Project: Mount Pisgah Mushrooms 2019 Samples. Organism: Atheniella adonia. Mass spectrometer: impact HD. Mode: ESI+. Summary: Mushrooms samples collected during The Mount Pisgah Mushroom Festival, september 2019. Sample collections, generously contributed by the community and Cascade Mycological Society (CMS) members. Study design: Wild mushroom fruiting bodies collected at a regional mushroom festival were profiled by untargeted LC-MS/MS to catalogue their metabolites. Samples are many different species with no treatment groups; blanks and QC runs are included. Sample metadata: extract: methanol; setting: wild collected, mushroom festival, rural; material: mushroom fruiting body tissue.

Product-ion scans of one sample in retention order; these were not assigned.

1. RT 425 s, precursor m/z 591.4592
[335.2083,1.000]
[591.4573,0.479]
[195.0793,0.375]
[336.2106,0.210]
[235.1137,0.203]
[588.5463,0.045]

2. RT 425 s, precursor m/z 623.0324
[623.0340,1.000]
[540.0029,0.736]
[477.9843,0.320]
[558.0154,0.197]
[393.9628,0.151]
[317.1986,0.132]
[455.9839,0.123]
[475.9872,0.116]
[415.9664,0.110]
[540.9993,0.092]

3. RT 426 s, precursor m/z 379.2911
[268.1675,1.000]
[379.2908,0.293]
[253.1439,0.245]
[269.1713,0.177]
[267.1601,0.063]
[254.1470,0.055]
[183.0962,0.055]
[224.1380,0.052]
[197.1140,0.049]
[109.0726,0.048]

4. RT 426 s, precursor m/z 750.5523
[750.5520,1.000]
[749.5331,0.006]

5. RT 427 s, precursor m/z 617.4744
[335.2086,1.000]
[617.4741,0.479]
[195.0798,0.330]
[540.0051,0.194]
[235.1139,0.187]
[336.2115,0.159]
[477.9857,0.060]
[558.0146,0.055]
[615.4465,0.055]

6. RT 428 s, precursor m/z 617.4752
[335.2091,1.000]
[195.0797,0.617]
[617.4728,0.528]
[540.0048,0.426]
[336.2126,0.204]
[477.9802,0.125]
[615.4974,0.088]
[558.0159,0.087]
[235.1125,0.079]
[455.9857,0.075]

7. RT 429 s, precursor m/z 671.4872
[583.3959,1.000]
[671.4871,0.508]
[584.3986,0.409]
[542.3912,0.275]
[653.4758,0.260]
[431.2712,0.186]
[654.4797,0.154]
[335.2084,0.141]
[418.2605,0.141]
[585.4032,0.104]

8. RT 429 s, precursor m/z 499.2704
[499.2707,1.000]
[497.3823,0.056]
[335.2052,0.055]
[237.0975,0.041]
[181.0621,0.036]
[497.2929,0.036]
[231.0780,0.032]
[163.0527,0.029]
[284.7999,0.029]
[211.0758,0.028]

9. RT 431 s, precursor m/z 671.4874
[583.3968,1.000]
[543.3663,0.600]
[671.4868,0.588]
[335.2088,0.554]
[431.2701,0.465]
[584.4019,0.391]
[542.3973,0.337]
[544.3668,0.307]
[418.2608,0.285]
[391.2347,0.278]

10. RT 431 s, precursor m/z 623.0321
[623.0319,1.000]
[540.0040,0.827]
[558.0132,0.324]
[477.9837,0.254]
[393.9620,0.168]
[475.9869,0.152]
[455.9849,0.135]
[413.9701,0.122]
[331.9409,0.113]
[415.9671,0.086]

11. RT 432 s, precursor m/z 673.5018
[673.5028,1.000]
[543.3643,0.397]
[544.3666,0.134]
[335.2097,0.133]
[671.4830,0.056]
[391.2382,0.043]
[545.3688,0.026]
[336.2133,0.024]
[207.0834,0.021]
[670.4781,0.021]

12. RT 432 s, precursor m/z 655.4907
[655.4919,1.000]
[319.2132,0.066]
[653.4700,0.043]
[320.2134,0.019]
[343.2083,0.019]
[375.2436,0.018]
[491.3077,0.018]
[132.0765,0.015]
[109.0738,0.014]
[137.0306,0.013]

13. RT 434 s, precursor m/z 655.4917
[655.4912,1.000]
[319.2137,0.037]
[375.2428,0.027]
[653.4763,0.022]
[303.2235,0.020]
[337.2660,0.017]
[333.2293,0.014]
[119.0582,0.012]
[343.2130,0.012]
[652.4667,0.009]

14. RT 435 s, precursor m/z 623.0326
[623.0311,1.000]
[540.0031,0.785]
[477.9859,0.283]
[558.0157,0.253]
[475.9918,0.154]
[455.9816,0.147]
[393.9659,0.128]
[413.9687,0.126]
[541.0089,0.107]
[620.4931,0.075]

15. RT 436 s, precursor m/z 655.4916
[655.4913,1.000]
[653.4764,0.389]
[303.2210,0.185]
[319.2175,0.062]
[375.2393,0.045]
[377.2585,0.034]
[301.2032,0.030]
[337.2632,0.028]
[179.1216,0.027]
[325.1994,0.023]

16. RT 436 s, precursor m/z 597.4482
[597.4472,1.000]
[317.1967,0.952]
[318.2029,0.215]
[202.0877,0.080]
[303.2185,0.044]

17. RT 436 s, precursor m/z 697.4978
[697.5017,1.000]
[343.2152,0.738]
[679.4955,0.706]
[377.2575,0.646]
[599.5004,0.530]
[344.2164,0.294]
[597.4873,0.262]
[423.2069,0.251]
[600.5047,0.242]
[680.4926,0.224]

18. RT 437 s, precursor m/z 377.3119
[252.1707,1.000]
[251.1635,0.613]
[253.1777,0.586]
[157.0784,0.584]
[237.1479,0.555]
[183.0967,0.533]
[211.1295,0.396]
[377.3101,0.391]
[199.1276,0.390]
[81.0375,0.337]

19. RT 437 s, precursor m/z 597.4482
[597.4478,1.000]
[317.1971,0.794]
[318.2013,0.168]
[303.2173,0.034]

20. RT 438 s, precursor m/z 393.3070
[268.1676,1.000]
[393.3074,0.600]
[269.1734,0.228]
[253.1433,0.222]
[267.1599,0.081]
[215.1240,0.071]
[241.1406,0.059]
[254.1486,0.054]
[224.1380,0.045]
[270.1747,0.043]

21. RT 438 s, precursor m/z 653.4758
[653.4751,1.000]
[317.1970,0.103]
[373.2300,0.030]
[325.1996,0.029]
[339.1790,0.027]
[337.2625,0.025]
[318.1980,0.022]
[377.2600,0.019]
[333.2258,0.012]
[650.4601,0.011]

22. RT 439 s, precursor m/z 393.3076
[268.1677,1.000]
[393.3071,0.591]
[269.1721,0.246]
[253.1435,0.183]
[267.1606,0.069]
[241.1429,0.060]
[197.1125,0.057]
[224.1387,0.053]
[183.0955,0.044]
[215.1247,0.044]

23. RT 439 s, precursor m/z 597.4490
[597.4483,1.000]
[317.1974,0.338]
[318.1962,0.080]
[202.0883,0.031]
[595.2925,0.022]
[105.0413,0.022]
[312.3199,0.021]
[411.3550,0.020]
[595.4632,0.019]
[95.0556,0.018]

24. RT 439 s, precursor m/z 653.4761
[653.4767,1.000]
[317.1972,0.197]
[373.2252,0.061]
[318.2008,0.044]
[337.2628,0.022]
[149.1073,0.012]
[650.5011,0.011]
[319.2070,0.011]
[374.2353,0.011]
[195.1183,0.010]

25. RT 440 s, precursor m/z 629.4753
[349.2253,1.000]
[629.4747,0.511]
[209.0959,0.246]
[350.2279,0.228]
[249.1305,0.185]
[337.2624,0.083]
[277.2029,0.071]
[303.2169,0.053]
[613.4860,0.045]
[179.1223,0.040]

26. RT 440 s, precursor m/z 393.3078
[268.1682,1.000]
[393.3077,0.381]
[253.1429,0.240]
[269.1712,0.227]
[267.1589,0.089]
[254.1484,0.073]
[241.1434,0.073]
[183.0963,0.071]
[197.1132,0.069]
[69.0364,0.065]

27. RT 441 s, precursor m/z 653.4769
[653.4764,1.000]
[317.1983,0.211]
[373.2282,0.085]
[318.2052,0.039]
[337.2634,0.028]
[282.2677,0.016]
[374.2289,0.014]
[310.2988,0.012]
[651.4309,0.011]
[338.2672,0.009]

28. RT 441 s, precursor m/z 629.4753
[349.2253,1.000]
[629.4719,0.698]
[209.0962,0.395]
[350.2291,0.249]
[277.2033,0.239]
[337.2650,0.147]
[491.3120,0.145]
[249.1300,0.135]
[151.0882,0.130]
[282.2650,0.125]

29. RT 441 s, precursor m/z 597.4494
[597.4486,1.000]
[317.1987,0.353]
[319.2164,0.108]
[318.2017,0.099]
[202.0866,0.086]
[595.3478,0.051]
[156.0768,0.045]
[595.4097,0.043]
[365.0995,0.042]
[310.2965,0.036]

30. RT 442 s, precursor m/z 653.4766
[653.4763,1.000]
[317.1975,0.180]
[373.2293,0.036]
[337.2680,0.016]
[318.2011,0.014]
[333.2273,0.012]
[282.2648,0.012]
[299.2968,0.011]
[281.2888,0.011]
[335.2473,0.011]

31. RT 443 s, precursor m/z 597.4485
[597.4511,1.000]
[317.1960,0.535]
[202.0890,0.228]
[318.1994,0.170]
[595.3340,0.116]
[156.0795,0.104]
[299.1825,0.084]
[429.3268,0.077]
[349.2236,0.076]
[295.1416,0.075]

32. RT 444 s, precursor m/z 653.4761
[653.4732,1.000]
[650.5416,0.215]
[317.1980,0.213]
[373.2287,0.079]
[310.2989,0.075]
[319.2070,0.072]
[333.2282,0.068]
[565.5632,0.064]
[343.2212,0.054]
[651.5565,0.053]

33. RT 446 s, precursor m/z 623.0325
[623.0312,1.000]
[540.0040,0.715]
[621.4506,0.387]
[477.9862,0.293]
[558.0123,0.219]
[335.2084,0.136]
[475.9917,0.134]
[455.9860,0.115]
[620.4907,0.114]
[336.2122,0.107]

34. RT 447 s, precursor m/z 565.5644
[310.2987,1.000]
[282.2657,0.970]
[327.3277,0.299]
[283.2700,0.262]
[311.2998,0.210]
[309.3131,0.197]
[281.2799,0.165]
[299.2924,0.150]
[565.5641,0.123]
[300.2990,0.070]

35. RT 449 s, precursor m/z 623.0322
[623.0303,1.000]
[540.0041,0.716]
[477.9836,0.334]
[558.0155,0.256]
[393.9667,0.139]
[475.9925,0.131]
[413.9731,0.120]
[331.9434,0.110]
[415.9671,0.099]
[455.9833,0.084]

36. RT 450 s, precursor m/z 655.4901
[655.4908,1.000]
[373.2281,0.209]
[319.2150,0.196]
[594.5068,0.142]
[653.4810,0.105]
[595.5099,0.072]
[341.1998,0.061]
[374.2269,0.054]
[317.1960,0.047]
[318.2013,0.044]

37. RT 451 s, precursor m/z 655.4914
[655.4919,1.000]
[319.2153,0.265]
[653.4748,0.113]
[373.2260,0.110]
[374.2283,0.077]
[341.1982,0.074]
[320.2162,0.064]
[594.5031,0.064]
[343.2119,0.056]
[375.2440,0.041]

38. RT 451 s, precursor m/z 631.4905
[631.4914,1.000]
[629.4775,0.430]
[236.0759,0.141]
[629.5505,0.129]
[319.2146,0.092]
[571.5222,0.089]
[349.2213,0.081]
[335.2125,0.073]
[123.0150,0.073]
[375.2422,0.057]

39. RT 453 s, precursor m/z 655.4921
[655.4914,1.000]
[653.4718,0.046]
[375.2419,0.046]
[319.2152,0.045]
[95.0551,0.025]
[179.1251,0.021]
[223.0785,0.020]
[320.2134,0.020]
[123.0151,0.018]
[303.2239,0.018]

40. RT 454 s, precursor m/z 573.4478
[573.4479,1.000]
[317.1972,0.869]
[318.2015,0.195]
[571.4824,0.061]
[122.0715,0.058]
[473.3625,0.049]
[299.1906,0.044]
[135.0901,0.041]
[132.0753,0.040]
[176.0432,0.040]

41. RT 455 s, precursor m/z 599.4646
[599.4643,1.000]
[317.1972,0.838]
[318.1987,0.178]
[202.0896,0.120]
[121.0754,0.040]
[597.3656,0.038]
[597.3082,0.035]
[221.1047,0.034]
[237.0970,0.034]

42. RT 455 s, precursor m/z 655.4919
[655.4941,1.000]
[319.2115,0.097]
[375.2407,0.088]
[317.1971,0.060]
[653.4757,0.053]
[339.1815,0.032]
[621.4473,0.029]
[320.2208,0.028]
[337.2602,0.027]
[105.0421,0.024]

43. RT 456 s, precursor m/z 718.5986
[718.5958,1.000]
[621.4880,0.272]
[575.5018,0.157]
[599.5076,0.148]
[335.2101,0.130]
[715.5278,0.127]
[497.2761,0.120]
[622.4910,0.097]
[600.5021,0.082]
[601.5109,0.082]

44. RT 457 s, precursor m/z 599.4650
[599.4645,1.000]
[317.1977,0.953]
[318.2010,0.161]
[299.1879,0.043]
[105.0418,0.041]

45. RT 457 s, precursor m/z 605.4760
[349.2256,1.000]
[605.4725,0.625]
[249.1319,0.266]
[209.0973,0.233]
[350.2295,0.226]
[602.5178,0.047]
[603.5160,0.047]
[603.4417,0.045]
[351.2344,0.040]

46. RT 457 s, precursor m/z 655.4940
[655.4913,1.000]
[317.1976,0.159]
[319.2073,0.069]
[339.2805,0.049]
[653.4650,0.045]
[327.2146,0.044]
[280.2487,0.041]
[308.2458,0.038]
[395.2825,0.037]
[320.2191,0.033]

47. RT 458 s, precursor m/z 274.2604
[274.2589,1.000]
[256.2485,0.249]
[70.0313,0.099]
[106.0578,0.092]
[254.2373,0.079]
[105.0414,0.054]
[204.0750,0.051]
[231.1195,0.051]

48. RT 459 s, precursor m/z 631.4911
[349.2260,1.000]
[631.4892,0.771]
[629.4743,0.456]
[350.2274,0.249]
[249.1295,0.221]
[209.0968,0.150]
[317.1981,0.086]
[629.5473,0.072]
[236.0739,0.058]
[250.1368,0.046]

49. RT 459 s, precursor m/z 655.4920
[655.4915,1.000]
[317.1983,0.184]
[653.4749,0.096]
[588.4967,0.091]
[373.2263,0.077]
[321.2273,0.072]
[349.2290,0.065]
[319.2136,0.061]
[489.4218,0.053]
[339.2813,0.041]

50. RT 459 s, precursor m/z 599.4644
[599.4612,1.000]
[317.1972,0.244]
[202.0878,0.213]
[318.2043,0.135]
[596.5067,0.091]
[597.4979,0.070]
[295.1394,0.060]
[237.0952,0.058]
[123.0187,0.053]
[251.1161,0.053]

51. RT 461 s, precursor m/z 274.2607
[274.2600,1.000]
[256.2489,0.209]
[88.0459,0.116]
[254.2344,0.104]
[191.0679,0.098]
[70.0296,0.067]
[95.0212,0.062]
[107.0629,0.055]
[137.0743,0.054]

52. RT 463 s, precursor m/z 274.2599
[274.2591,1.000]
[256.2479,0.231]
[106.0570,0.135]
[88.0433,0.076]
[102.0626,0.060]
[272.1367,0.059]
[191.0637,0.056]
[70.0306,0.040]
[272.3040,0.036]

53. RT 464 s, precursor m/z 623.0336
[623.0311,1.000]
[540.0030,0.786]
[558.0165,0.328]
[477.9834,0.300]
[455.9821,0.208]
[393.9622,0.175]
[413.9695,0.150]
[475.9909,0.129]
[540.9969,0.094]
[415.9717,0.082]

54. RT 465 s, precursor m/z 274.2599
[274.2587,1.000]
[256.2466,0.118]
[88.0437,0.116]
[191.0694,0.092]
[105.0393,0.090]
[80.9153,0.068]
[233.1152,0.066]
[106.0580,0.064]
[102.0651,0.060]
[218.0926,0.060]

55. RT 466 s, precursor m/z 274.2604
[274.2591,1.000]
[230.1228,0.138]
[256.2486,0.128]
[218.0898,0.116]
[105.0389,0.112]
[106.0582,0.100]
[102.0624,0.086]
[88.0439,0.083]
[254.2412,0.063]
[191.0683,0.060]

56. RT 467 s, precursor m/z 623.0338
[623.0304,1.000]
[540.0018,0.968]
[477.9874,0.320]
[558.0101,0.283]
[393.9664,0.231]
[475.9855,0.220]
[415.9612,0.183]
[621.4191,0.175]
[455.9851,0.170]
[353.9434,0.125]

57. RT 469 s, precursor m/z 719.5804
[719.5817,1.000]
[717.4420,0.085]
[599.5017,0.065]
[623.4986,0.052]
[621.4922,0.052]
[575.5034,0.041]
[335.2092,0.041]
[717.5649,0.039]
[120.9393,0.037]
[601.5139,0.037]

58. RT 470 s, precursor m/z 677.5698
[677.5695,1.000]
[675.5340,0.024]
[176.0454,0.020]
[675.4370,0.020]
[675.3837,0.020]
[675.2994,0.013]
[123.0914,0.013]
[409.2154,0.012]
[195.1187,0.012]
[547.3925,0.010]

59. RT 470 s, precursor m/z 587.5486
[587.5489,1.000]
[585.4540,0.073]
[585.5314,0.071]
[331.2136,0.061]
[118.0597,0.030]
[184.9581,0.028]
[137.0307,0.027]
[242.9307,0.026]
[515.3781,0.026]
[237.0933,0.024]

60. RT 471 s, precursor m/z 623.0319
[623.0312,1.000]
[540.0048,0.896]
[620.4909,0.388]
[558.0182,0.265]
[477.9829,0.211]
[475.9897,0.200]
[413.9690,0.190]
[455.9824,0.182]
[619.4899,0.172]
[415.9684,0.144]

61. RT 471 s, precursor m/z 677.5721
[677.5696,1.000]
[675.4874,0.026]
[675.5358,0.024]
[349.2284,0.024]
[184.9576,0.022]
[675.4153,0.019]
[675.3531,0.017]
[491.4328,0.015]
[513.2885,0.015]
[547.3853,0.013]

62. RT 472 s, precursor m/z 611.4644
[611.4650,1.000]
[331.2148,0.581]
[332.2164,0.123]
[282.2707,0.060]
[310.2968,0.060]
[609.3304,0.041]
[513.3552,0.033]
[242.9273,0.029]
[309.3130,0.028]
[184.9592,0.026]

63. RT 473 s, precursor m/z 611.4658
[611.4633,1.000]
[331.2141,0.681]
[332.2172,0.158]
[303.2210,0.035]
[282.2608,0.028]

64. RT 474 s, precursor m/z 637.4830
[637.4784,1.000]
[635.3698,0.093]
[236.0771,0.088]
[635.2992,0.081]
[295.1291,0.056]
[335.2195,0.053]
[357.1926,0.052]
[635.4676,0.052]
[634.5126,0.051]
[455.2189,0.050]

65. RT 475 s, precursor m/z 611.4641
[611.4634,1.000]
[331.2136,0.879]
[332.2151,0.165]
[303.2159,0.047]

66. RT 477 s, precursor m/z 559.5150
[559.5145,1.000]
[144.0566,0.624]
[176.0440,0.096]
[161.0852,0.088]
[511.4585,0.086]
[557.4479,0.080]
[145.0602,0.077]
[557.4860,0.062]
[557.3814,0.054]
[253.1282,0.053]

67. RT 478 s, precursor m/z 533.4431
[531.4822,1.000]
[533.4410,0.338]
[531.3843,0.078]
[282.2669,0.072]
[365.0969,0.069]
[176.0433,0.059]

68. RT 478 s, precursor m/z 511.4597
[144.0560,1.000]
[254.2329,0.179]
[282.2675,0.159]
[145.0592,0.130]
[256.2482,0.096]
[161.0844,0.093]
[509.2581,0.083]
[283.2647,0.081]
[511.4566,0.080]
[494.4457,0.060]

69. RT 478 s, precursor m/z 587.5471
[587.5486,1.000]
[184.9566,0.045]
[585.4957,0.038]
[181.0599,0.035]
[133.9949,0.029]
[585.4690,0.027]
[176.0439,0.027]
[357.1825,0.027]
[584.4801,0.024]
[255.0991,0.023]

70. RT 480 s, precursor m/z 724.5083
[623.3843,1.000]
[567.3228,0.578]
[685.4386,0.476]
[149.0712,0.440]
[511.2559,0.358]
[624.3887,0.298]
[363.1616,0.246]
[686.4448,0.227]
[721.6104,0.218]
[568.3201,0.189]

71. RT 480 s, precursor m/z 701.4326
[645.3688,1.000]
[646.3702,0.448]
[647.3754,0.109]

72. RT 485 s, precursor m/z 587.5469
[587.5479,1.000]
[184.9621,0.077]
[585.5278,0.066]
[585.3760,0.036]
[176.0438,0.031]
[585.2894,0.030]
[585.4326,0.030]
[157.0613,0.029]
[365.0993,0.029]
[353.1540,0.028]

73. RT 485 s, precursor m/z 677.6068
[677.6069,1.000]
[477.4243,0.054]
[675.5578,0.046]
[675.5900,0.043]
[675.4674,0.041]
[176.0493,0.039]
[675.5190,0.036]
[675.4280,0.030]
[255.1080,0.028]
[675.3802,0.028]

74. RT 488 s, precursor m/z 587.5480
[587.5472,1.000]
[184.9590,0.065]
[331.2161,0.057]
[585.4843,0.047]
[585.4493,0.034]
[311.2835,0.028]
[585.3150,0.026]
[375.2017,0.025]
[211.0763,0.025]
[205.0686,0.024]

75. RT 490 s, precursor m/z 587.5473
[587.5466,1.000]
[585.4520,0.098]
[195.0810,0.050]
[585.5176,0.048]
[184.9567,0.044]
[175.0109,0.036]
[237.0939,0.033]
[255.1112,0.031]
[181.0618,0.030]
[365.0965,0.030]

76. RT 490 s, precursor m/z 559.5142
[559.5130,1.000]
[557.4886,0.061]
[205.0252,0.061]
[221.0957,0.047]
[263.1119,0.047]
[184.9588,0.045]
[557.3372,0.042]
[162.0249,0.040]
[195.0838,0.039]
[365.0966,0.039]

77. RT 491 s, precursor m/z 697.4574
[639.4962,1.000]
[491.3118,0.507]
[640.5007,0.436]
[80.9153,0.289]
[597.4826,0.232]
[695.4682,0.181]
[492.3165,0.169]
[493.3219,0.132]
[177.0317,0.126]
[575.5006,0.125]

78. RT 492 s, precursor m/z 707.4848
[639.4972,1.000]
[640.4984,0.605]
[641.5043,0.124]
[607.3849,0.109]
[663.4537,0.099]
[551.3306,0.096]
[495.2633,0.080]
[608.3993,0.050]

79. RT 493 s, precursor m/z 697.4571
[639.4989,1.000]
[640.5001,0.452]
[80.9155,0.294]
[491.3083,0.175]
[82.9131,0.128]
[597.4816,0.089]
[641.5042,0.074]
[695.4656,0.054]
[575.4943,0.046]
[492.3128,0.045]

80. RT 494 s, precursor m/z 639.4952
[639.4941,1.000]
[184.9610,0.021]
[637.4715,0.020]
[181.0623,0.019]
[637.3329,0.017]
[337.1462,0.015]
[239.0712,0.014]
[637.3844,0.014]
[325.1561,0.013]
[636.3474,0.013]

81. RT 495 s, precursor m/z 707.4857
[639.4948,1.000]
[640.4991,0.473]
[641.5039,0.115]
[607.3915,0.052]
[551.3276,0.045]

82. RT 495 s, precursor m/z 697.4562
[639.4971,1.000]
[640.4968,0.404]
[80.9153,0.194]
[82.9129,0.143]
[641.5042,0.078]

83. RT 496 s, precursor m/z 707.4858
[639.4953,1.000]
[640.5009,0.475]
[641.5036,0.115]
[551.3272,0.047]
[607.3921,0.042]

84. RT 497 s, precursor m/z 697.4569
[639.4973,1.000]
[640.4985,0.404]
[80.9153,0.247]
[82.9132,0.156]
[491.3126,0.100]
[597.4789,0.096]
[641.5000,0.066]
[575.5037,0.060]
[695.4658,0.052]

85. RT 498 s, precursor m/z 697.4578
[639.4941,1.000]
[640.5026,0.516]
[80.9153,0.291]
[597.4861,0.108]
[641.5070,0.103]
[82.9127,0.093]
[575.5046,0.083]
[576.5161,0.058]
[695.4086,0.045]
[337.2617,0.043]

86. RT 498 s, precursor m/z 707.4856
[639.4965,1.000]
[640.4985,0.531]
[607.3940,0.131]
[663.4561,0.122]
[551.3269,0.110]
[641.5047,0.069]
[495.2673,0.066]
[705.6071,0.048]
[608.3967,0.043]

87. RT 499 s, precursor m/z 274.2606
[274.2605,1.000]
[256.2467,0.152]
[106.0578,0.119]
[88.0446,0.072]
[230.2312,0.065]
[230.1218,0.062]
[254.2369,0.049]
[117.0442,0.039]
[231.1115,0.036]
[218.0914,0.032]

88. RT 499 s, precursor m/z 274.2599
[274.2597,1.000]
[256.2490,0.248]
[88.0443,0.098]
[106.0579,0.065]
[254.2380,0.041]
[105.0415,0.036]
[272.2488,0.030]
[161.0722,0.029]
[230.2306,0.029]
[70.0308,0.029]

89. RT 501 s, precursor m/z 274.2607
[274.2597,1.000]
[256.2478,0.221]
[106.0567,0.111]
[254.2305,0.075]
[191.0629,0.071]
[88.0421,0.064]
[218.0910,0.051]
[105.0402,0.047]
[205.0850,0.036]
[155.0683,0.035]

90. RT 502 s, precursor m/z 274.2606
[274.2610,1.000]
[256.2477,0.209]
[88.0444,0.114]
[106.0578,0.110]
[254.2309,0.065]
[233.1132,0.052]
[218.0869,0.052]
[230.1175,0.051]
[272.2391,0.048]
[117.0428,0.047]

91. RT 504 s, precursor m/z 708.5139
[607.3900,1.000]
[551.3270,0.892]
[495.2620,0.874]
[663.4545,0.839]
[552.3318,0.446]
[664.4586,0.440]
[608.3947,0.407]
[496.2679,0.276]
[609.3959,0.103]
[639.4998,0.091]

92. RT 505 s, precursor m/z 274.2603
[274.2605,1.000]
[256.2477,0.207]
[88.0451,0.140]
[106.0568,0.080]
[230.2285,0.066]
[257.2551,0.053]
[254.2377,0.050]
[255.2345,0.049]
[204.0780,0.047]
[233.1134,0.044]

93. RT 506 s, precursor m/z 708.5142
[607.3904,1.000]
[551.3268,0.893]
[495.2636,0.710]
[663.4549,0.697]
[608.3951,0.408]
[664.4590,0.347]
[552.3314,0.326]
[496.2656,0.242]
[439.1994,0.117]
[665.4609,0.094]

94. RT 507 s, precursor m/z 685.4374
[685.4372,1.000]

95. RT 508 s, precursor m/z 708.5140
[607.3911,1.000]
[551.3265,0.972]
[663.4559,0.766]
[495.2623,0.760]
[608.3943,0.445]
[664.4577,0.399]
[552.3312,0.345]
[496.2653,0.260]
[439.1980,0.123]
[609.3987,0.094]

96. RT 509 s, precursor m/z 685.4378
[685.4375,1.000]

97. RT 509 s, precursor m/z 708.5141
[607.3907,1.000]
[551.3268,0.959]
[663.4545,0.827]
[495.2628,0.795]
[608.3951,0.451]
[664.4576,0.446]
[552.3307,0.404]
[496.2660,0.244]
[439.1974,0.119]
[665.4626,0.101]

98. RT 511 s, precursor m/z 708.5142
[551.3272,1.000]
[607.3911,0.950]
[495.2625,0.885]
[663.4550,0.724]
[608.3948,0.419]
[552.3298,0.405]
[664.4576,0.375]
[496.2660,0.285]
[439.1973,0.156]
[665.4626,0.092]

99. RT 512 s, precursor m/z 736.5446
[74.0630,1.000]
[607.3894,0.495]
[551.3295,0.429]
[663.4531,0.384]
[495.2664,0.329]
[608.3908,0.258]
[552.3290,0.170]
[664.4615,0.170]
[72.0472,0.136]
[75.0673,0.136]

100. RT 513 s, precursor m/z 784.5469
[124.0599,1.000]
[184.0517,0.747]
[122.0694,0.368]
[105.0406,0.265]
[551.3281,0.194]
[781.5620,0.145]
[176.0430,0.140]
[663.4533,0.129]
[664.4637,0.118]
[781.6981,0.116]

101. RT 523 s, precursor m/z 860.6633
[860.6644,1.000]
[242.9203,0.015]
[641.5118,0.011]
[559.5074,0.010]
[268.9498,0.009]
[324.9799,0.008]
[615.5066,0.008]
[132.9620,0.008]
[857.7647,0.008]
[857.6837,0.007]

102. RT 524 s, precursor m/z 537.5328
[282.2656,1.000]
[283.2700,0.217]
[299.2943,0.215]
[281.2808,0.157]
[300.2951,0.052]

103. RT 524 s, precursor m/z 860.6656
[860.6648,1.000]
[242.9242,0.038]
[641.5149,0.020]
[184.9578,0.015]
[559.5098,0.015]
[176.0451,0.012]
[857.6909,0.011]
[239.0759,0.009]
[244.9216,0.008]
[221.0974,0.008]

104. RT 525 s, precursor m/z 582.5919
[282.2664,1.000]
[299.2924,0.534]
[281.2806,0.236]
[283.2692,0.173]
[537.5311,0.137]
[300.2979,0.086]
[538.5323,0.044]

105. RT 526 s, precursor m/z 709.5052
[641.5122,1.000]
[642.5141,0.365]
[551.3246,0.321]
[607.3900,0.281]
[663.4538,0.256]
[495.2611,0.229]
[664.4597,0.106]
[643.5227,0.105]
[608.3906,0.105]
[552.3341,0.096]

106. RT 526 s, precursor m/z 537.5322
[282.2660,1.000]
[299.2931,0.185]
[281.2820,0.184]
[283.2689,0.156]
[300.2975,0.074]

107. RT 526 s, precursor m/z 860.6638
[860.6665,1.000]
[176.0446,0.111]
[184.9613,0.109]
[242.9214,0.096]
[642.5176,0.068]
[641.5130,0.063]
[857.5614,0.053]
[586.2448,0.041]
[519.2474,0.039]
[107.9373,0.038]

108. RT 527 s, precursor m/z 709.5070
[641.5120,1.000]
[495.2610,0.652]
[551.3290,0.574]
[607.3923,0.543]
[642.5176,0.499]
[663.4529,0.398]
[608.3945,0.265]
[496.2693,0.237]
[664.4583,0.232]
[552.3281,0.196]

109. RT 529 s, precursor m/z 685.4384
[685.4374,1.000]
[615.4940,0.693]
[616.4994,0.179]
[617.5064,0.045]
[683.6375,0.039]
[437.1920,0.031]

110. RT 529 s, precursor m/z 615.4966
[615.4954,1.000]
[613.5560,0.116]
[197.0600,0.074]
[176.0439,0.056]
[337.2570,0.050]
[237.0936,0.047]
[365.0937,0.046]
[133.9923,0.042]
[184.9601,0.041]
[251.1066,0.039]

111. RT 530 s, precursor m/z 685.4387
[685.4388,1.000]
[615.4957,0.663]
[616.4998,0.325]
[683.6318,0.039]
[617.4994,0.034]
[615.4197,0.028]
[683.4588,0.028]

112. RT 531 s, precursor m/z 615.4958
[615.4949,1.000]
[184.9608,0.080]
[197.0600,0.055]
[331.2142,0.053]
[176.0488,0.048]
[613.3305,0.044]
[123.0173,0.039]
[162.0283,0.036]
[295.1377,0.036]
[337.2675,0.032]

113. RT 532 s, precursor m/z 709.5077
[641.5133,1.000]
[607.3917,0.372]
[495.2606,0.365]
[642.5142,0.346]
[551.3241,0.343]
[663.4509,0.232]
[608.3965,0.173]
[664.4602,0.147]
[643.5212,0.142]
[552.3256,0.135]

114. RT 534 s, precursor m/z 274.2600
[274.2608,1.000]
[256.2473,0.170]
[106.0572,0.156]
[191.0667,0.066]
[257.2460,0.045]
[162.0261,0.043]
[102.0609,0.040]
[204.0743,0.039]
[117.0421,0.033]

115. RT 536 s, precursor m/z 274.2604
[274.2592,1.000]
[256.2487,0.131]
[88.0442,0.094]
[91.0229,0.073]
[102.0617,0.059]
[254.2302,0.056]
[106.0562,0.053]
[184.9595,0.049]
[191.0629,0.046]
[257.2539,0.041]

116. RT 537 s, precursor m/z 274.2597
[274.2602,1.000]
[106.0582,0.153]
[256.2500,0.144]
[70.0302,0.084]
[205.0786,0.078]
[191.0640,0.076]
[257.2492,0.071]
[230.2298,0.056]
[205.0476,0.054]
[102.0632,0.052]

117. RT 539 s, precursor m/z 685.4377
[685.4376,1.000]
[683.6303,0.061]
[162.0274,0.045]
[176.0461,0.038]
[123.0130,0.034]
[216.9037,0.032]
[265.0919,0.025]
[323.1429,0.025]
[682.6376,0.025]
[184.9580,0.025]

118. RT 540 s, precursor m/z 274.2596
[274.2593,1.000]
[256.2475,0.334]
[106.0579,0.123]
[254.2348,0.101]
[88.0430,0.083]
[205.0819,0.066]
[91.0227,0.052]
[257.2506,0.047]
[184.9605,0.046]
